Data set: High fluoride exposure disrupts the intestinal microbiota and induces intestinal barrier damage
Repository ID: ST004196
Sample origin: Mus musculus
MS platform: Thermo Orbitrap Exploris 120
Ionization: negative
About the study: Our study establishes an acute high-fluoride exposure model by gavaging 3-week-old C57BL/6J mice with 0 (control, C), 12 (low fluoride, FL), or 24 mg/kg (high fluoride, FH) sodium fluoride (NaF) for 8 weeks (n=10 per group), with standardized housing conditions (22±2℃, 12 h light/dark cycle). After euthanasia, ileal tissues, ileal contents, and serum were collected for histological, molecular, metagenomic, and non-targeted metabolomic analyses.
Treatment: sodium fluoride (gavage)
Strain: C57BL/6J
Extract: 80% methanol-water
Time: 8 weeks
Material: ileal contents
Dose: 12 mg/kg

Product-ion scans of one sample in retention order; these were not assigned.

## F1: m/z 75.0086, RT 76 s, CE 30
```
75.0086 / 100
72.9930 / 1
```

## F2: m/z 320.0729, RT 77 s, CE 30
```
285.0549 / 3
282.0837 / 3
274.0382 / 5
252.0817 / 1
188.9479 / 2
174.9558 / 1
150.0417 / 1
145.9301 / 3
144.9593 / 2
96.9600 / 1
61.9882 / 100
```

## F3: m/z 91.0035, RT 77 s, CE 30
```
44.9981 / 100
```

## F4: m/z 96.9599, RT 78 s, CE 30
```
96.9598 / 100
78.9588 / 1
```

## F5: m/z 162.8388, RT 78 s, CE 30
```
162.8387 / 100
119.0507 / 1
91.0552 / 1
73.0295 / 1
59.0136 / 1
```

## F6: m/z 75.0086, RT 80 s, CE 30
```
75.0086 / 100
72.9930 / 1
```

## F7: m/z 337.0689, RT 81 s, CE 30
```
190.9282 / 14
146.9382 / 100
102.9489 / 27
70.0152 / 4
```

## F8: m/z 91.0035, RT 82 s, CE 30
```
44.9981 / 100
```

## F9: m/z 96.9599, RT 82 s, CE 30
```
96.9598 / 100
78.9589 / 1
```

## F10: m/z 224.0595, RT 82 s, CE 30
```
211.8779 / 7
178.8339 / 19
142.0869 / 100
135.9022 / 10
133.9060 / 12
104.9280 / 10
98.9100 / 7
98.0977 / 16
89.0245 / 12
80.9651 / 96
61.9883 / 9
59.0140 / 7
```

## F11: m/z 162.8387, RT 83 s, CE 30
```
162.8386 / 100
119.0498 / 1
91.0553 / 1
59.0136 / 1
```

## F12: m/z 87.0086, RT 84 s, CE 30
```
87.0086 / 100
43.0189 / 9
```

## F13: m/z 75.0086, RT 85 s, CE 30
```
75.0086 / 100
72.9930 / 2
```

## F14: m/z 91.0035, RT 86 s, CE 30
```
44.9981 / 100
```

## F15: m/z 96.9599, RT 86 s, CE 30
```
96.9599 / 100
78.9589 / 1
```

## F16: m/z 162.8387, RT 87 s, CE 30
```
162.8387 / 100
91.0552 / 1
59.0137 / 1
```

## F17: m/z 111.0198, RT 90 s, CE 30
```
111.0198 / 100
41.9985 / 32
```

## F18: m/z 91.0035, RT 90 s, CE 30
```
44.9981 / 100
```

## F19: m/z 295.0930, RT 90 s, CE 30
```
277.0821 / 66
260.0573 / 21
242.0376 / 10
233.0934 / 59
216.0664 / 39
191.1017 / 12
191.0826 / 62
180.0664 / 100
164.0565 / 18
163.0399 / 26
127.0513 / 28
126.0426 / 14
119.0348 / 21
113.0356 / 81
110.0239 / 13
101.0242 / 11
89.0241 / 32
59.0140 / 17
```

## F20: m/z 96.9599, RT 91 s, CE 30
```
96.9599 / 100
78.9589 / 1
```

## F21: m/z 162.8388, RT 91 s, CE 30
```
162.8386 / 100
119.0505 / 1
91.0550 / 1
59.0136 / 1
```

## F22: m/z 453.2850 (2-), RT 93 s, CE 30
```
461.9499 / 2
407.2785 / 100
407.2232 / 2
263.8643 / 4
197.9868 / 2
193.8593 / 2
191.3473 / 2
```

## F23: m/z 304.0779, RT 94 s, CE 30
```
103.3350 / 2
80.9138 / 1
61.9882 / 100
```

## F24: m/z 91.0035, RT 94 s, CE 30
```
44.9981 / 100
```

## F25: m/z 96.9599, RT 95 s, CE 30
```
96.9599 / 100
78.9589 / 2
```

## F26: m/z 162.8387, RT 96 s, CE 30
```
162.8387 / 100
119.0502 / 1
91.0550 / 1
85.0294 / 1
79.9568 / 1
59.0138 / 1
```

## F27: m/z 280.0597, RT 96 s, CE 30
```
117.4540 / 83
69.1947 / 100
59.8732 / 92
```

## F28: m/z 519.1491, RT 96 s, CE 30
```
277.1212 / 61
237.7165 / 48
129.8587 / 52
128.0352 / 100
69.3431 / 48
```

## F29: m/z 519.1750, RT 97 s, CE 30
```
452.8920 / 26
339.8402 / 24
285.7306 / 25
277.1201 / 56
277.0842 / 53
259.0742 / 47
148.0426 / 36
128.0352 / 100
101.9977 / 27
86.1098 / 24
68.0589 / 24
```

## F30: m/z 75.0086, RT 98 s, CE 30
```
75.0086 / 100
72.9930 / 2
```

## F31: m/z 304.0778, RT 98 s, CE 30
```
61.9882 / 100
```

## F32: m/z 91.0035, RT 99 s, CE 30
```
44.9981 / 100
```

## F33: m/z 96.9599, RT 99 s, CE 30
```
96.9599 / 100
78.9590 / 2
```

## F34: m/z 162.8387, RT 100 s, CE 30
```
162.8387 / 100
119.0503 / 1
91.0551 / 1
59.0137 / 1
```

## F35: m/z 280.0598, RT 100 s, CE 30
```
128.0358 / 100
97.9444 / 81
53.9106 / 94
```

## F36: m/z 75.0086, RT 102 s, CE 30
```
75.0086 / 100
72.9930 / 1
```

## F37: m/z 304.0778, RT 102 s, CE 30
```
61.9882 / 100
```

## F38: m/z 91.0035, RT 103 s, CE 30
```
44.9981 / 100
```

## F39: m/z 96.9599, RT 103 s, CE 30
```
96.9599 / 100
78.9589 / 2
```

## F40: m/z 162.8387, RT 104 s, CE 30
```
162.8387 / 100
119.0501 / 1
91.0552 / 1
59.0137 / 1
```

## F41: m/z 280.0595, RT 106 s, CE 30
```
268.8323 / 99
240.4718 / 89
222.3056 / 84
186.7098 / 85
142.0641 / 100
124.5835 / 82
65.1822 / 78
64.2219 / 94
61.5858 / 88
```

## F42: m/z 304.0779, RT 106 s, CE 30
```
61.9882 / 100
```

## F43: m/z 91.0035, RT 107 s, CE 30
```
44.9981 / 100
```

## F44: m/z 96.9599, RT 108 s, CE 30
```
96.9599 / 100
78.9588 / 3
```

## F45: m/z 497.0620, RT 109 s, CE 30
```
429.0736 / 8
401.0795 / 100
383.0685 / 47
309.9991 / 12
309.0190 / 36
291.0077 / 49
282.0060 / 63
266.0125 / 12
263.9960 / 85
220.0062 / 51
132.8515 / 8
102.1372 / 8
87.0544 / 8
```

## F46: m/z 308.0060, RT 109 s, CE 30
```
280.0160 / 28
263.9749 / 7
262.0025 / 47
236.0232 / 11
220.0074 / 5
218.0109 / 100
217.9899 / 5
215.9960 / 5
208.2076 / 4
169.9386 / 17
164.0717 / 4
159.9084 / 11
145.9306 / 16
143.9387 / 10
101.9408 / 15
88.0833 / 4
87.0088 / 13
80.9652 / 6
```

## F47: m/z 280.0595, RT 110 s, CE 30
```
274.9516 / 42
188.9858 / 57
80.9649 / 43
68.0260 / 50
61.9883 / 100
```

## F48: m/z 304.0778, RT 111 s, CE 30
```
61.9882 / 100
```

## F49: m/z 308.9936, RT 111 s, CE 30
```
282.0070 / 25
263.9959 / 40
263.0039 / 3
238.0169 / 11
220.0062 / 100
219.9782 / 3
219.0147 / 3
218.0141 / 2
217.9905 / 2
172.9412 / 2
171.9336 / 10
170.9375 / 3
164.0716 / 2
150.9346 / 2
145.9303 / 29
127.9441 / 5
101.9407 / 29
89.0244 / 3
```

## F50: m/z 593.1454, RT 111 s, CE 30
```
385.0794 / 5
384.0765 / 100
382.0608 / 9
367.0497 / 12
338.0713 / 9
323.0596 / 9
309.0186 / 2
266.0054 / 1
265.0036 / 85
253.0039 / 2
250.9879 / 2
237.0089 / 9
221.0139 / 26
218.9983 / 19
175.0083 / 2
123.9458 / 2
89.9406 / 2
87.9249 / 2
```

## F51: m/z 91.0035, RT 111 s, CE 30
```
44.9981 / 100
```

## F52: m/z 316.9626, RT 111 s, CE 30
```
316.9604 / 10
289.0170 / 6
271.0078 / 10
179.9936 / 4
168.0302 / 6
153.9007 / 3
152.8969 / 4
141.0123 / 24
136.9911 / 15
123.9022 / 5
107.9068 / 100
103.9201 / 7
81.0713 / 4
79.8935 / 4
75.0088 / 12
74.9910 / 5
61.9882 / 18
58.9863 / 3
```

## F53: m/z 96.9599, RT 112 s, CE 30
```
96.9599 / 100
78.9589 / 3
```

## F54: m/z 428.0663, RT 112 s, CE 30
```
401.0800 / 37
384.1508 / 9
383.0678 / 13
310.0996 / 5
309.0177 / 39
308.0211 / 6
292.0135 / 5
291.0070 / 50
282.0067 / 14
265.0034 / 48
263.9969 / 16
237.0091 / 14
221.0142 / 52
220.0061 / 55
218.9982 / 100
175.0090 / 10
164.0723 / 9
126.9360 / 6
```

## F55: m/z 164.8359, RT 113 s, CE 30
```
164.8358 / 24
148.0483 / 11
147.0449 / 100
103.0551 / 5
96.9600 / 1
91.0553 / 4
72.0090 / 30
```

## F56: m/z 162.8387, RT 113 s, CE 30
```
162.8387 / 100
147.0446 / 3
125.9176 / 1
119.0497 / 1
91.0553 / 2
85.0287 / 1
59.0138 / 2
```

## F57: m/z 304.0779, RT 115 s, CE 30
```
297.0602 / 1
214.0163 / 1
61.9882 / 100
```

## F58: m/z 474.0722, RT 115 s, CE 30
```
382.0600 / 3
362.2326 / 2
353.1305 / 1
338.0711 / 4
309.0232 / 3
308.0247 / 3
266.0084 / 2
265.0038 / 100
264.9666 / 2
250.9884 / 2
237.0083 / 11
221.0141 / 38
218.9988 / 20
163.9283 / 2
145.9310 / 11
101.9407 / 2
89.9409 / 2
87.9251 / 3
```

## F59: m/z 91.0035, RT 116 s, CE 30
```
44.9981 / 100
```

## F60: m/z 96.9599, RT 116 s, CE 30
```
96.9599 / 100
78.9590 / 3
```

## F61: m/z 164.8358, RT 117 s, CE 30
```
164.8357 / 100
148.0482 / 9
147.0448 / 71
121.0656 / 1
121.0288 / 1
120.9139 / 1
120.0451 / 1
119.0497 / 1
96.9597 / 2
91.0552 / 3
80.9651 / 2
79.9571 / 1
72.9930 / 1
72.0090 / 21
44.9980 / 1
```

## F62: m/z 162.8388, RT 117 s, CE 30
```
162.8387 / 100
119.0500 / 1
91.0553 / 1
73.0296 / 1
59.0138 / 1
```

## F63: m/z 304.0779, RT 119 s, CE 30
```
252.8201 / 3
216.8148 / 4
67.9560 / 4
61.9882 / 100
```

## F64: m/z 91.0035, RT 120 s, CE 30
```
44.9981 / 100
```

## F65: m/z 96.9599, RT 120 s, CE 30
```
96.9599 / 100
78.9589 / 4
```

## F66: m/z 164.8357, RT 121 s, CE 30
```
164.8357 / 100
148.0482 / 3
147.0448 / 33
136.9319 / 1
121.0655 / 1
121.0294 / 1
120.9146 / 1
120.0451 / 1
119.0503 / 1
118.8996 / 1
96.9600 / 2
91.0552 / 1
80.9650 / 1
79.9573 / 1
72.9930 / 1
72.0090 / 7
44.9980 / 1
```

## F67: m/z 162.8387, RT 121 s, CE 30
```
162.8386 / 100
119.0502 / 1
91.0550 / 1
59.0137 / 1
```

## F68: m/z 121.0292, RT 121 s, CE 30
```
121.0292 / 100
94.0296 / 2
```

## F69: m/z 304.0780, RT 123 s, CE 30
```
265.3861 / 10
207.9222 / 9
160.8421 / 18
93.2447 / 12
61.9883 / 100
```

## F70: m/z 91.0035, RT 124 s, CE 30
```
44.9981 / 100
```

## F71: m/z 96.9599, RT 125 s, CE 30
```
96.9599 / 100
78.9590 / 4
```

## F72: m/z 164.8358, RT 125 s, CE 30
```
164.8359 / 100
147.0449 / 23
139.1758 / 2
96.9601 / 2
91.0544 / 2
79.9571 / 2
72.0089 / 5
44.0215 / 1
```

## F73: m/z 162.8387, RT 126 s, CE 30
```
162.8387 / 100
119.0499 / 1
91.0552 / 1
59.0138 / 1
```

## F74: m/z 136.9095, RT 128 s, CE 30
```
136.9095 / 5
93.0345 / 26
92.9198 / 100
90.9047 / 4
44.9984 / 3
```
